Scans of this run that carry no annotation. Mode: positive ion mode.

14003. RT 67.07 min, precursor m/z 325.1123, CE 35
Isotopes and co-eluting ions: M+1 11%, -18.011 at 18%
146.114 10
153.139 12
170.854 4
220.098 3
233.246 6
236.205 10
248.045 19
251.116 9
254.145 14
259.301 8
261.920 4
268.210 20
269.288 100
270.084 10
271.007 4
271.937 16
280.256 11
282.340 3
289.804 58
308.232 51
309.284 12
317.095 38

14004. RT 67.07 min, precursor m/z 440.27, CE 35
224.214 13
276.097 8
277.877 12
283.931 20
306.970 19
320.181 50
338.016 7
350.326 43
351.007 21
366.237 18
375.965 13
386.798 23
403.995 17
413.406 22
422.077 100
423.504 87

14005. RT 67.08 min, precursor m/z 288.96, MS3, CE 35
138.181 42
237.019 24
270.955 100

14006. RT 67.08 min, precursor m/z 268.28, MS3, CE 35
212.050 100
212.984 14

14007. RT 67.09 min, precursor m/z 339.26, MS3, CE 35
129.149 4
170.976 3
183.143 3
239.180 3
249.389 3
293.465 5
303.459 7
321.282 100

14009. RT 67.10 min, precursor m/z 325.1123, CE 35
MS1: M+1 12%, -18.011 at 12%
144.860 9
162.897 7
212.186 3
240.980 4
247.085 5
252.881 6
258.250 5
258.896 8
268.144 100
269.196 50
270.985 23
289.077 70
307.089 21
307.979 3

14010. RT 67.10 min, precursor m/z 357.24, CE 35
290.034 4
321.394 4
339.267 100

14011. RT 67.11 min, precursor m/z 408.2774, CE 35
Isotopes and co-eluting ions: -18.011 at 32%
124.975 9
196.206 8
204.139 6
227.112 10
236.262 16
269.210 19
283.962 4
299.167 6
300.287 5
301.296 10
316.321 8
318.229 6
319.014 18
321.198 17
324.070 8
332.379 4
334.329 4
335.071 11
341.409 7
363.024 21
366.411 9
372.182 19
373.282 4
376.909 20
389.430 11
390.364 100
391.299 49
393.016 7
394.425 5

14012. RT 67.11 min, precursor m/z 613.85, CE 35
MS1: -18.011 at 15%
371.070 15
397.425 9
431.318 30
432.352 28
439.700 56
441.275 25
472.154 22
481.238 16
488.344 5
497.308 10
504.255 23
523.225 58
525.283 8
539.499 20
549.145 19
554.128 22
567.329 41
573.433 17
577.052 11
584.872 7
594.752 100
595.670 58
596.395 47

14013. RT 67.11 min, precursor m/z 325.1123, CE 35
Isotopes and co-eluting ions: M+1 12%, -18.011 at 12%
96.964 11
127.982 19
148.099 6
162.826 7
169.042 6
180.219 5
182.192 9
202.004 19
215.193 7
226.106 8
227.266 28
233.042 11
235.985 32
238.111 8
252.835 11
269.221 51
270.123 43
271.908 66
279.961 23
290.044 56
291.171 11
306.032 9
308.324 100
311.915 4

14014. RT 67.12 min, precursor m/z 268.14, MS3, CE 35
212.157 100
252.152 5

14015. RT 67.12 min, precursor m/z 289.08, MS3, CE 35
162.644 20
253.062 100
271.210 28

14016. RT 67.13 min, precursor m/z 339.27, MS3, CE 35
104.941 5
135.064 3
198.991 4
213.443 4
245.199 4
303.358 12
321.278 100

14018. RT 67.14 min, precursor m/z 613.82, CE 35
276.951 52
349.210 18
443.428 75
472.425 19
481.400 13
515.161 49
527.115 30
568.566 78
582.517 17
595.238 49
596.270 100

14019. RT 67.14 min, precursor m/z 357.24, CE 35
321.356 14
339.236 100

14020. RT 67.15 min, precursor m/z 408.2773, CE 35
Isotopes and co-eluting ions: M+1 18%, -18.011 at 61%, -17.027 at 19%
148.165 4
162.177 4
174.052 4
183.014 4
212.780 4
238.085 7
240.209 3
248.259 7
264.232 4
287.175 10
295.291 6
299.963 7
306.099 5
309.028 8
314.126 5
318.115 6
322.982 5
326.679 9
341.251 5
345.408 4
349.833 9
355.074 3
362.282 14
364.379 8
372.312 7
373.116 8
389.154 7
390.249 100
391.189 56

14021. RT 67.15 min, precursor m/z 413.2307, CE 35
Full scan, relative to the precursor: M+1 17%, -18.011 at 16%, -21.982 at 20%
179.154 8
183.947 4
194.993 5
206.256 4
207.209 5
223.160 11
226.922 4
249.273 4
253.129 5
255.127 20
260.976 8
265.277 13
269.116 7
275.255 5
283.138 6
285.001 4
291.270 15
293.159 8
301.212 18
313.231 8
324.166 7
325.170 14
327.289 10
334.954 4
339.264 6
341.161 18
353.247 8
354.964 5
367.324 17
369.143 9
369.901 4
372.366 4
377.233 5
385.315 7
395.320 100
405.096 4

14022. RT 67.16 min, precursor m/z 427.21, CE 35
185.118 7
202.813 7
226.068 9
264.941 36
269.075 14
271.181 12
277.070 12
279.270 25
285.125 11
295.320 15
297.015 23
299.044 23
305.335 13
307.183 11
309.169 14
313.095 9
315.097 15
327.378 17
333.316 32
336.922 28
339.186 12
341.356 26
351.036 18
353.419 19
354.170 12
363.266 10
367.265 30
376.327 9
381.061 11
383.321 10
391.418 15
396.178 9
398.845 9
408.812 100
409.442 72
410.458 15

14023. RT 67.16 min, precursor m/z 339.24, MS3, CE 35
159.183 6
175.203 4
215.179 7
236.313 4
245.227 6
257.434 3
311.340 4
321.275 100

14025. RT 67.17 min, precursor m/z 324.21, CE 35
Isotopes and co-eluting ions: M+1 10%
212.088 5
268.214 100

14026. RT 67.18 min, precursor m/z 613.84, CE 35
235.832 45
386.070 59
409.349 33
433.019 28
451.272 39
487.558 28
502.595 59
559.476 100
600.986 55

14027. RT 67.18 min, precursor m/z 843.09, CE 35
384.013 95
448.232 70
591.926 81
602.626 28
788.391 100
806.184 61

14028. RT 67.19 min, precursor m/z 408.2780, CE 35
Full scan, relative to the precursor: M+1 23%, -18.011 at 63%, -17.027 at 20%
141.068 19
201.194 7
203.212 7
224.067 8
242.245 9
246.152 23
254.196 11
255.222 9
259.146 6
265.082 9
282.255 10
283.227 16
286.869 13
297.270 22
298.999 5
311.087 10
317.698 37
348.313 25
352.217 6
363.250 13
364.022 20
366.252 12
372.737 25
373.413 13
376.708 15
390.050 100
391.192 29

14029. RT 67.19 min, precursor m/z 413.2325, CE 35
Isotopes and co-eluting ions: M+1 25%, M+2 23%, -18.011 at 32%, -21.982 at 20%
112.113 3
181.111 3
212.156 4
216.233 15
223.071 4
225.910 5
227.159 4
253.227 4
255.045 15
262.244 4
268.074 5
269.125 9
287.080 4
290.888 3
299.168 4
300.961 10
311.288 9
313.226 5
319.365 8
321.383 3
323.310 11
325.328 39
327.285 15
339.417 8
341.183 6
342.249 3
350.241 3
351.382 10
353.163 4
359.112 6
369.988 4
371.913 5
377.243 6
395.345 100
396.353 5

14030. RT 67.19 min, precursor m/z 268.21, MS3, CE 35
212.036 100

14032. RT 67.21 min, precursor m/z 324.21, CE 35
212.026 4
268.227 100
306.252 4

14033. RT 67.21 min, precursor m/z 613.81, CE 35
383.231 20
385.292 59
394.143 18
401.149 25
407.044 7
420.677 21
425.276 10
433.221 11
433.892 8
437.223 46
442.464 9
443.380 22
464.162 18
504.349 18
522.814 55
524.145 27
529.325 12
542.183 17
550.240 8
569.532 23
576.707 25
586.598 22
595.164 46
595.949 20
596.700 100
605.673 13

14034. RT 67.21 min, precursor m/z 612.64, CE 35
364.804 15
380.422 78
407.334 36
421.424 59
427.798 68
512.351 43
551.988 14
566.457 47
571.034 16
590.885 100
594.178 51
595.181 38

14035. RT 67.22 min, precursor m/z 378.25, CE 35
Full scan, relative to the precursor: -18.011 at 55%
127.058 8
129.141 14
141.100 5
144.893 8
155.179 9
159.000 4
164.994 10
172.839 12
182.152 20
185.157 5
189.157 11
193.043 10
197.948 14
205.051 7
229.123 6
234.157 45
251.315 27
257.116 15
273.057 4
287.751 7
295.243 27
297.162 21
306.177 15
311.028 10
315.018 9
323.853 6
329.275 20
332.214 32
332.835 8
342.132 35
342.934 30
360.224 100
361.106 56
368.721 7

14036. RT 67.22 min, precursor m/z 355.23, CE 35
123.112 8
131.070 10
147.002 3
154.977 13
157.148 5
196.907 3
221.210 6
236.885 6
243.102 3
266.272 9
275.264 3
314.008 16
323.266 8
324.203 4
337.236 100
338.293 13

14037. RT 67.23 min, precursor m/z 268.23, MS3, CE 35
212.050 100
252.196 7

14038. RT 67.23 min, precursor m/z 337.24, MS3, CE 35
118.978 12
159.134 14
166.867 15
171.175 4
172.863 5
183.131 6
187.241 4
189.209 6
197.144 8
199.088 4
211.418 9
212.137 4
214.210 6
214.946 3
221.481 5
225.393 4
237.087 5
241.455 6
243.428 27
249.339 3
261.600 15
266.184 4
279.121 10
281.133 7
283.151 8
293.307 3
295.418 7
301.539 18
309.295 47
319.357 100

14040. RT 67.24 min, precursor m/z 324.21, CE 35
268.174 100

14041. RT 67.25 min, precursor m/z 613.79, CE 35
251.037 5
301.212 15
325.298 7
336.395 9
339.057 22
341.033 4
364.027 6
379.267 13
391.308 11
396.331 24
397.276 4
401.139 4
402.193 4
407.351 16
416.091 17
434.287 11
442.453 11
451.273 14
494.033 23
499.024 21
517.199 6
543.236 15
554.182 5
555.788 19
571.344 13
575.257 4
577.193 8
578.179 5
581.548 23
584.113 12
591.046 5
594.548 6
595.475 100
596.309 33
611.042 5

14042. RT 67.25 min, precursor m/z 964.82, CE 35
455.137 45
572.566 8
950.386 100

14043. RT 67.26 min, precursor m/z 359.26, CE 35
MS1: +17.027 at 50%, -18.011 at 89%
251.299 8
265.078 6
298.877 3
323.360 11
341.226 100
350.392 8

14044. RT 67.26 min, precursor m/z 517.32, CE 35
245.043 10
257.071 20
271.275 11
417.402 8
430.494 37
437.423 9
471.401 9
499.360 100

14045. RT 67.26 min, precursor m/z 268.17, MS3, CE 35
212.136 100
252.101 5

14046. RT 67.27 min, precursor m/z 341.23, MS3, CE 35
111.078 8
149.244 9
155.171 5
170.868 3
173.031 22
182.722 19
200.078 4
201.463 5
204.943 16
215.172 6
233.170 12
240.408 7
247.502 5
288.261 4
313.222 17
323.299 100

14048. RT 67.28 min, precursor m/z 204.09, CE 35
95.934 23
113.886 70
125.928 23
138.008 31
143.870 19
149.983 9
155.967 23
162.128 3
167.928 100
185.994 34

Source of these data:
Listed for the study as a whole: food metagenome, blank sample
Instrument: LTQ-FT (Thermo Fisher Scientific)
Sample: organism: food metagenome; food: Honey
Data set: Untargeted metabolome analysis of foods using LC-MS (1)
